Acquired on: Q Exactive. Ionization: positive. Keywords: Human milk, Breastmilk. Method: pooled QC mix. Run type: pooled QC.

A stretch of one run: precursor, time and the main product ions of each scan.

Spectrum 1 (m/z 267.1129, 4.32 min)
mz = np.array([50.0203, 80.9479, 82.9732, 85.0943, 86.9827, 90.9768, 93.0306, 111.1418, 121.1011, 134.1344, 158.8842, 211.1227, 239.0822, 267.1128])
rel_int = np.array([11, 30, 16, 17, 18, 17, 16, 15, 19, 19, 18, 19, 23, 999])

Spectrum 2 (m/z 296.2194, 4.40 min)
mz = np.array([80.9480, 82.9451, 90.9766, 95.0857, 109.8715, 123.0807, 149.0965, 228.0010, 229.2801, 271.7607, 296.2196])
rel_int = np.array([100, 138, 90, 118, 62, 73, 67, 67, 64, 64, 999])
